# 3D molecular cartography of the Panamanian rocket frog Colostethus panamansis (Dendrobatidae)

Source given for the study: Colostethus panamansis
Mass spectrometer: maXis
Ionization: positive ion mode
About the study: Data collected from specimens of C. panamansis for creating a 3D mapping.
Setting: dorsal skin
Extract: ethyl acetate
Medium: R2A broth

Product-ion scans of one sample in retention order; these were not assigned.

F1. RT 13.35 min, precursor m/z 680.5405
MZ RA
439.278 25
440.282 5
495.348 93
496.352 29
497.359 8
551.421 100
552.426 33
553.425 9
607.493 88
608.495 29
609.498 6
663.565 50
664.568 22
665.564 4

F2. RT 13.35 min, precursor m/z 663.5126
MZ RA
227.165 3
383.202 13
439.278 32
440.283 9
495.349 100
496.345 25
551.417 73
552.423 20
553.425 10
607.496 47
608.496 13
609.502 7
661.558 3

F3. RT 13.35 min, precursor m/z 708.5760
MZ RA
345.068 4
439.283 9
495.351 63
496.352 17
497.359 5
551.422 57
552.426 22
553.432 7
607.495 100
608.497 32
609.499 8
663.567 56
664.564 34
665.571 7

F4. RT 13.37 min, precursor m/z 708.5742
MZ RA
383.205 5
439.275 16
495.349 83
496.351 27
497.358 6
551.419 100
552.422 33
553.440 9
607.491 81
608.507 25
609.501 11
663.568 54
664.566 32
665.571 13

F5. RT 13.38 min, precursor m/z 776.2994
MZ RA
223.100 26
225.081 10
281.099 11
285.055 18
297.134 10
299.110 55
300.115 10
355.130 100
356.130 21
357.127 15
359.090 30
371.162 17
373.153 14
429.161 19

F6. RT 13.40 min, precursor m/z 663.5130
MZ RA
383.202 9
439.276 31
440.277 8
441.284 3
495.347 100
496.352 27
497.350 3
551.420 50
552.424 21
553.430 3
607.490 23
608.491 11

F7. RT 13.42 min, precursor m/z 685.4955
MZ RA
495.352 31
496.348 80
497.358 100
552.425 46
553.424 70
608.493 45
609.495 75
665.573 35

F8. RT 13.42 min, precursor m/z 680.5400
MZ RA
439.278 25
440.277 8
495.349 97
496.351 32
497.356 5
551.419 100
552.424 38
553.422 7
607.491 78
608.497 32
609.501 5
663.565 44
664.566 19
665.571 4

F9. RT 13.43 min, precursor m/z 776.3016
MZ RA
167.083 13
223.101 28
285.057 20
299.111 48
300.112 12
341.075 11
355.129 100
356.129 37
357.127 21
359.089 40
360.090 13
371.164 30
372.165 14
429.160 22

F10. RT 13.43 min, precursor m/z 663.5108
MZ RA
383.206 11
439.274 37
440.281 7
495.348 100
496.351 32
497.357 6
551.421 60
552.422 25
553.421 6
607.488 30
608.494 12
609.490 4

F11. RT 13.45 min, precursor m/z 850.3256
MZ RA
223.103 24
285.057 25
299.109 28
300.114 13
355.131 100
356.132 26
357.125 24
359.086 49
360.090 14
371.165 53
372.157 13
373.154 18
429.158 16
430.164 15

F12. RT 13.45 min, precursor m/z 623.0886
MZ RA
289.993 16
290.973 12
332.010 13
353.018 12
372.022 12
394.023 14
414.042 23
416.038 12
456.057 17
476.070 22
478.070 24
540.099 100
541.093 11
558.126 12

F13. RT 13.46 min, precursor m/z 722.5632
MZ RA
439.282 13
477.240 6
495.352 33
496.356 14
551.424 37
552.423 19
553.425 8
607.499 46
608.502 12
663.564 29
664.565 10
685.552 100
719.587 6
720.618 6

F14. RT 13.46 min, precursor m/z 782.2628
MZ RA
119.137 25
124.105 61
167.081 25
300.114 31
301.113 40
302.113 39
355.132 48
356.137 44
357.127 100
359.088 26
360.082 38
361.087 34
432.158 25
607.495 33

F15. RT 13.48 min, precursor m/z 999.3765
MZ RA
167.083 21
285.055 19
299.111 50
355.129 100
356.131 45
357.127 21
359.092 35
360.089 15
361.093 14
371.163 54
372.163 19
429.161 40
431.163 18
445.194 21

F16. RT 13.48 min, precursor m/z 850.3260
MZ RA
167.082 11
223.102 22
225.080 22
299.112 47
355.128 100
356.129 28
357.138 25
359.090 36
371.166 39
373.157 14
429.153 20
430.163 14
431.155 15
445.203 12

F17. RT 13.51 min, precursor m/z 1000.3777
MZ RA
223.101 17
285.055 18
299.111 54
355.130 100
356.127 22
357.132 25
359.091 43
360.091 24
371.165 52
372.166 20
373.162 19
429.162 32
430.169 20
445.197 18

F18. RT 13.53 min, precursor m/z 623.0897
MZ RA
126.015 28
289.989 10
334.007 11
394.039 32
414.050 24
416.047 11
417.031 14
456.077 16
458.056 15
476.070 23
478.076 40
479.086 11
540.097 100
558.102 32

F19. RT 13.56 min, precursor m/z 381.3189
MZ RA
112.095 21
126.108 18
194.112 11
207.133 14
225.197 16
234.150 16
236.167 15
279.216 24
291.219 92
292.221 26
322.262 11
336.282 100
337.286 26
379.330 12

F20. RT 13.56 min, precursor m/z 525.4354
MZ RA
121.116 6
123.104 7
135.132 6
272.209 7
299.246 100
300.247 15
310.223 8
316.171 6
317.262 6
333.178 6
400.047 8
411.223 7
508.282 6
522.687 12

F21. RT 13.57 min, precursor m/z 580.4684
MZ RA
147.077 31
175.095 37
180.206 55
187.136 34
286.174 32
299.248 100
339.064 34
380.297 94
446.351 34
489.281 32
525.483 75
577.613 37
578.735 32
578.770 39

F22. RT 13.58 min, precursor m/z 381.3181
MZ RA
112.097 15
126.109 21
173.009 14
180.131 20
190.154 9
225.196 12
234.149 38
236.164 10
237.256 9
263.182 24
279.219 15
291.218 100
292.221 21
336.286 73

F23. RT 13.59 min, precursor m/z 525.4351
MZ RA
163.140 3
164.175 4
181.114 6
193.116 3
209.118 4
226.063 3
271.216 3
272.218 4
295.200 3
299.245 100
300.246 25
522.692 6
523.702 3

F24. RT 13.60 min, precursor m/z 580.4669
MZ RA
171.173 29
233.162 23
237.123 26
271.222 23
299.250 100
319.157 23
380.306 49
489.285 36
525.480 94
537.361 26
557.595 26
577.471 34
577.617 24
578.754 29

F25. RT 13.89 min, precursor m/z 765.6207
MZ RA
101.089 100
102.092 53
175.173 63
193.085 58
278.133 42
336.037 51
483.347 64
507.371 45
531.386 46
680.518 49
730.860 54
743.444 43
746.898 47
763.526 57

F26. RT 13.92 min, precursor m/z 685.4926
MZ RA
164.139 60
179.109 64
192.181 64
199.151 68
225.081 62
226.983 60
239.133 100
301.193 61
304.083 79
447.393 70
454.327 65
491.068 74
559.080 62
669.398 69

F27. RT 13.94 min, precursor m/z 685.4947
MZ RA
163.016 49
165.117 50
177.115 47
200.088 47
226.053 44
251.082 48
273.224 100
275.168 48
311.165 51
355.125 54
480.215 53
591.386 91
642.338 48
683.573 81

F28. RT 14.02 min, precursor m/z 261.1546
MZ RA
95.071 72
96.060 100
103.071 64
124.111 70
137.103 70
139.137 70
149.083 70
160.119 76
164.954 58
175.132 64
184.066 66
218.163 74
220.205 68
236.061 74

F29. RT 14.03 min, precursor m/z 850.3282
MZ RA
223.101 19
225.082 14
299.110 30
300.114 11
355.130 100
356.131 20
357.129 14
359.090 45
360.085 16
371.162 38
373.147 13
429.164 24
430.165 17
445.206 11

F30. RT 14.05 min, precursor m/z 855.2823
MZ RA
216.960 46
223.099 32
285.049 29
287.061 27
299.112 49
300.111 42
301.109 40
355.129 100
356.131 84
357.126 62
358.132 32
359.081 39
372.163 31
373.158 49

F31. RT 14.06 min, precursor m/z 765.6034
MZ RA
158.991 36
176.095 34
216.958 100
226.987 61
234.117 24
242.966 29
243.096 53
255.097 26
302.178 24
371.206 26
511.251 27
733.640 41
734.639 29
763.671 24

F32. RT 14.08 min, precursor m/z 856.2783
MZ RA
98.098 50
135.024 50
200.986 52
208.976 58
223.099 55
226.993 100
297.139 51
300.113 51
349.075 50
355.132 65
356.128 62
357.122 60
413.094 48
431.159 83

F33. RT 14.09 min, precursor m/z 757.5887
MZ RA
101.086 25
175.059 27
197.106 27
216.958 74
218.966 22
226.991 100
255.200 27
283.029 27
352.952 42
415.091 22
420.953 47
430.978 38
692.620 24
753.667 22

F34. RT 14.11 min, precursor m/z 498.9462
MZ RA
123.071 6
139.059 6
158.990 90
175.060 6
176.092 8
177.015 6
206.053 6
226.990 100
248.034 16
251.067 9
253.142 7
257.114 6
322.227 5
368.164 6

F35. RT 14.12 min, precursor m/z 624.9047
MZ RA
158.992 12
216.958 14
226.989 21
540.101 9
558.104 5
622.136 100
623.142 17

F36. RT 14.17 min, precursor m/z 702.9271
MZ RA
158.990 16
226.989 100
227.994 4
294.983 6
362.986 13
430.986 4

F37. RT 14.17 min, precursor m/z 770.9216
MZ RA
158.990 17
226.990 100
294.987 4
362.987 21
430.984 13

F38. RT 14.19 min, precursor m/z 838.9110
MZ RA
158.990 9
226.989 100
227.995 4
294.988 11
362.985 45
430.985 38
498.984 9
566.990 6

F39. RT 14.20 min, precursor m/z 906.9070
MZ RA
158.987 10
226.989 100
294.989 9
362.986 67
430.985 57
431.994 4
498.983 18
566.988 16
634.995 6

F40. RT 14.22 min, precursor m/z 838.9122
MZ RA
158.990 11
226.989 100
227.993 4
294.989 11
362.988 47
430.986 39
431.989 4
498.984 7
566.985 4

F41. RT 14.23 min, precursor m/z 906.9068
MZ RA
158.991 15
226.989 100
227.994 4
294.988 10
362.987 60
430.986 49
498.986 18
566.980 12
634.983 5
702.987 3

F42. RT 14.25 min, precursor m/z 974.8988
MZ RA
158.984 9
216.961 4
226.988 100
294.990 17
362.987 46
363.988 7
430.984 54
446.967 4
498.986 27
566.977 26
567.979 5
634.978 7
702.976 6
936.400 5

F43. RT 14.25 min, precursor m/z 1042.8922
MZ RA
140.089 12
158.985 22
216.962 15
226.990 100
227.995 11
362.986 66
430.985 58
498.985 20
499.052 11
566.980 15
634.990 18
635.991 11
708.577 17
748.612 10

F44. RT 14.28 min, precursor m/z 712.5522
MZ RA
120.987 32
140.089 10
164.035 100
237.261 10
415.301 10
549.578 83
550.584 36
551.596 15
571.566 62
572.563 32
573.578 10
575.595 85
669.553 33
670.566 14

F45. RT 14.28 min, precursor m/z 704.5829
MZ RA
97.114 4
109.119 5
113.151 3
135.138 5
149.154 3
226.993 6
237.263 3
239.282 3
294.329 6
325.320 3
563.599 100
564.601 39
565.605 12

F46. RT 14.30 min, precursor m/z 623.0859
MZ RA
245.983 7
290.976 8
330.009 6
332.008 19
352.024 6
394.038 22
414.046 13
416.042 19
456.063 21
476.070 28
478.068 42
540.097 100
541.103 10
558.109 26

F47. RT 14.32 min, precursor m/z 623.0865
MZ RA
332.004 8
350.018 8
352.023 8
354.013 7
394.033 28
414.044 13
416.040 16
456.059 19
458.064 9
476.073 19
478.067 37
540.098 100
541.094 12
558.110 35

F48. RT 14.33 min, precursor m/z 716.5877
MZ RA
123.137 4
135.136 4
152.177 4
163.175 5
164.035 12
265.295 6
280.311 7
339.346 5
550.575 5
572.569 6
575.597 100
576.601 42
577.609 20
713.602 5

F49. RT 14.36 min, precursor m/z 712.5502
MZ RA
113.115 9
120.986 27
149.153 9
164.038 41
280.309 10
549.582 26
550.578 14
551.590 9
571.568 30
572.575 23
573.607 10
575.601 100
669.552 18
670.542 8

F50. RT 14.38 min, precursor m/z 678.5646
MZ RA
99.097 8
111.137 9
137.156 9
141.123 6
235.142 6
239.280 8
268.310 6
282.317 6
458.205 6
503.241 6
504.139 6
537.517 7
537.578 100
538.579 52

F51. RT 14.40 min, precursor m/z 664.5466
MZ RA
97.114 7
115.985 14
137.152 8
173.101 8
239.267 9
254.287 13
313.327 13
497.162 9
521.366 7
521.539 9
523.560 100
524.560 24
525.573 16
622.130 10

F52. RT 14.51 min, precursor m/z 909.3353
MZ RA
127.054 17
145.075 11
163.096 8
225.050 12
243.067 100
244.066 27
261.071 12
325.173 8
405.148 33
405.186 13
406.148 12
423.159 7
567.224 10
595.158 8

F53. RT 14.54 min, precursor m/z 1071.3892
MZ RA
225.053 19
243.065 100
244.070 14
256.235 5
261.085 6
325.171 6
405.149 31
424.169 5
498.355 6
567.240 12
609.645 5
729.305 9
790.138 4
891.378 6

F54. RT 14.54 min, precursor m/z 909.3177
MZ RA
98.998 22
102.110 5
144.143 4
185.151 4
195.035 4
243.066 100
244.065 9
261.085 7
405.143 18
406.161 5
409.021 5
461.249 4
567.217 7
707.219 4

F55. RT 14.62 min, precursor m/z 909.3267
MZ RA
99.000 5
127.060 5
145.073 7
195.038 3
225.060 6
242.164 3
243.066 100
244.072 11
405.148 23
406.153 4

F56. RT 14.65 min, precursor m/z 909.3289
MZ RA
99.001 14
127.058 6
145.073 8
155.098 4
187.079 3
195.038 4
243.069 100
244.071 7
261.081 6
405.156 17
406.157 3
567.225 6
617.757 3
661.575 3

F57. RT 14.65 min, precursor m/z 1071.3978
MZ RA
97.042 9
99.003 6
117.018 6
145.084 6
148.983 5
195.043 7
243.066 100
244.082 11
261.086 10
289.159 5
405.147 75
406.152 5
567.217 28
622.147 6

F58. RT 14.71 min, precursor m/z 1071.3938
MZ RA
99.000 12
145.021 4
163.082 5
195.053 4
225.051 6
243.066 100
244.068 11
245.072 4
261.076 5
405.149 46
406.156 5
567.231 14
622.124 4
729.310 7

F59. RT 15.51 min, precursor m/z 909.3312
MZ RA
127.063 8
145.074 11
153.023 9
183.181 7
243.067 100
244.072 12
399.170 7
405.154 21
406.158 11
415.122 8
622.127 10
651.312 7
792.231 7
870.394 7

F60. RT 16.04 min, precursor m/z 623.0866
MZ RA
269.959 6
289.968 9
331.984 11
351.991 10
394.005 25
414.015 16
416.010 17
456.025 20
476.034 26
478.031 34
540.054 97
541.058 10
558.066 32
623.087 100

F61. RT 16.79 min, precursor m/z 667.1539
MZ RA
112.058 7
113.066 8
136.079 8
149.086 5
248.108 8
298.069 6
306.162 7
478.015 7
504.236 6
540.057 11
540.704 6
620.842 6
622.081 100
623.081 21

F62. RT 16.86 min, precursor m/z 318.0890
MZ RA
136.060 5
150.060 5
176.072 11
177.077 12
177.093 9
178.087 28
192.113 4
202.093 47
203.093 19
220.101 100
221.104 15
236.953 5
285.025 6
299.095 5

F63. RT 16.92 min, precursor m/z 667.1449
MZ RA
112.059 8
138.069 6
226.097 5
242.894 6
255.903 5
340.069 6
402.103 6
406.872 5
414.853 7
416.879 7
420.115 5
540.061 12
622.078 100
623.092 12

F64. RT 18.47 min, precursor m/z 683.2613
MZ RA
155.076 7
156.079 5
159.105 5
164.937 6
208.117 6
284.900 6
405.212 10
406.214 8
503.185 14
511.187 6
540.055 7
571.260 6
622.082 100
623.082 23

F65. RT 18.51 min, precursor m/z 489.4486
MZ RA
158.140 6
167.056 7
167.082 8
231.116 7
234.171 6
266.004 6
316.282 7
338.887 6
387.345 8
421.200 6
444.389 100
445.396 33
446.385 20
489.447 32

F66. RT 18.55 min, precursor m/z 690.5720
MZ RA
95.097 7
109.109 6
111.092 6
136.076 6
152.070 8
164.933 10
280.287 9
311.282 9
365.111 6
389.210 6
549.534 100
550.538 26
551.543 14
622.072 13

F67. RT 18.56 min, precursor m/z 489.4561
MZ RA
125.144 8
197.137 7
205.083 7
211.112 7
251.083 7
369.322 9
391.166 7
436.321 8
444.388 100
445.393 31
446.385 11
447.385 7
456.333 8
489.451 28

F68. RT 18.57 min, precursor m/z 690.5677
MZ RA
111.092 13
151.157 8
152.074 13
164.936 12
219.235 11
239.257 10
280.287 8
304.862 8
357.181 8
410.133 11
549.534 100
550.534 45
551.547 18
622.063 8

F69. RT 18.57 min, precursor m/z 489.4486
MZ RA
102.066 5
189.045 7
191.098 6
203.097 6
207.999 7
260.127 6
275.056 6
361.071 6
426.368 7
444.389 100
445.393 34
446.384 12
447.378 6
489.452 43

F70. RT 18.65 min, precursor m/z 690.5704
MZ RA
107.094 4
109.111 7
135.128 5
237.248 7
239.260 9
280.288 6
282.302 7
313.301 8
474.717 3
547.535 3
549.535 100
550.536 50
551.549 16
561.256 3

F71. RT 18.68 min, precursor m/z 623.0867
MZ RA
289.968 8
331.984 13
351.989 9
394.005 22
414.013 14
416.008 12
456.027 18
458.021 7
476.035 23
478.033 35
540.053 96
541.055 12
558.068 31
623.086 100

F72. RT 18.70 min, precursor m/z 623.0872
MZ RA
291.967 5
331.984 11
351.989 8
394.006 17
414.014 16
416.008 12
456.026 16
458.021 6
476.033 24
478.032 35
540.054 88
541.057 12
558.064 33
623.086 100

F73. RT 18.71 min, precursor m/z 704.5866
MZ RA
144.026 7
151.162 7
155.081 7
221.171 10
253.122 12
294.305 10
330.028 7
342.664 9
385.259 9
387.170 7
433.101 8
563.549 100
564.558 39
565.549 12

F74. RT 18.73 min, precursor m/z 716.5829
MZ RA
103.125 8
111.130 8
135.130 8
137.070 7
141.071 7
164.018 9
237.242 8
265.269 15
363.124 9
385.110 7
575.553 100
576.554 29
577.555 19
713.534 8

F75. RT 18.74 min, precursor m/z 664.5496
MZ RA
109.110 14
135.136 9
165.182 11
209.112 13
239.255 26
254.273 13
316.204 11
365.249 12
489.189 10
523.518 100
524.517 41
525.529 21
620.450 10
622.091 39

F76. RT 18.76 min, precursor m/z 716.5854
MZ RA
135.129 6
136.132 7
151.150 6
163.162 12
237.239 8
265.273 10
280.297 6
332.116 6
410.146 6
550.533 8
573.530 6
575.553 100
576.562 33
577.566 15

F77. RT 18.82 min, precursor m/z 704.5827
MZ RA
123.134 5
135.129 5
209.134 6
235.142 5
239.261 6
279.009 5
280.289 8
325.307 6
327.316 5
455.084 4
563.495 5
563.551 100
564.557 53
565.540 10

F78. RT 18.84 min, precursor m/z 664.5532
MZ RA
97.076 6
211.223 14
227.098 6
239.257 8
249.171 7
254.268 6
285.262 6
313.298 8
521.508 15
522.498 9
523.521 100
524.516 33
525.533 9
622.077 17

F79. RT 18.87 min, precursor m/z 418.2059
MZ RA
130.100 11
137.035 100
148.128 7
151.103 8
185.099 8
189.186 7
201.028 7
215.142 9
220.116 28
234.131 7
283.151 34
284.156 10
336.258 15
381.322 22

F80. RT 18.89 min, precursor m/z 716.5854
MZ RA
95.093 6
121.113 6
149.140 6
181.096 5
219.231 6
237.239 7
247.264 5
265.278 12
280.283 8
311.292 5
575.554 100
576.558 52
577.565 17
578.571 5

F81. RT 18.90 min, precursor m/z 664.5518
MZ RA
95.093 9
109.112 7
174.065 7
239.257 5
254.274 11
282.301 7
285.271 7
305.204 5
313.300 7
523.519 100
524.517 38
525.515 16
622.075 8
622.134 5

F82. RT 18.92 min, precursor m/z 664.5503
MZ RA
211.226 10
239.258 5
251.143 5
262.128 3
266.127 4
285.263 4
313.302 6
335.249 4
359.672 4
495.304 3
521.493 9
523.516 100
524.523 42
622.079 14

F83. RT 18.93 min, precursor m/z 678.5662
MZ RA
137.147 5
164.929 6
169.119 5
239.191 5
239.257 9
258.132 7
269.296 6
299.282 15
335.250 6
372.146 5
393.300 4
409.239 4
537.534 100
538.537 43

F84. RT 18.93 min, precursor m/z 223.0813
MZ RA
106.083 27
108.088 40
138.109 29
143.068 32
155.030 25
169.053 26
177.147 28
191.014 52
192.023 25
207.050 100
209.032 79
211.030 48
211.953 26

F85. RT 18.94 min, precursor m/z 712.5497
MZ RA
95.095 10
120.975 10
164.022 57
177.184 7
196.077 8
197.095 9
239.259 7
280.288 8
396.258 7
549.532 25
571.525 35
575.557 100
669.503 21
712.550 19

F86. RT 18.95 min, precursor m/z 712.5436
MZ RA
120.977 17
137.143 8
151.157 7
164.023 78
169.104 8
237.244 10
265.283 13
549.538 58
550.534 10
571.512 37
575.552 100
576.557 8
669.490 17
712.547 14

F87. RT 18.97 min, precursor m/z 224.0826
MZ RA
106.082 17
121.087 17
149.034 26
151.970 19
165.036 19
165.116 20
169.049 23
177.963 17
187.982 17
191.019 21
192.010 22
193.007 23
207.048 100
209.026 77

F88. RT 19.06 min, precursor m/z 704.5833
MZ RA
95.092 4
123.129 3
135.126 4
149.147 5
233.248 4
239.259 5
240.262 3
294.298 6
325.311 3
563.554 100
564.555 48
565.561 10
566.562 4

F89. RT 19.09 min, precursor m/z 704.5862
MZ RA
95.095 6
135.134 4
237.236 5
239.256 5
280.290 3
282.297 3
295.313 5
311.290 4
563.552 100
564.555 44
565.558 14

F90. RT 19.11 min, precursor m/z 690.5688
MZ RA
95.095 3
109.110 4
123.128 3
237.241 7
239.258 5
280.288 8
311.288 5
313.300 5
549.536 100
550.540 37
551.544 14
552.552 3

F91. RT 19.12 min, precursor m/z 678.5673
MZ RA
109.118 8
115.086 5
173.095 13
239.252 7
268.282 7
287.174 34
337.286 5
383.247 5
535.540 5
537.533 100
538.541 46
539.554 14
591.332 30
635.333 6
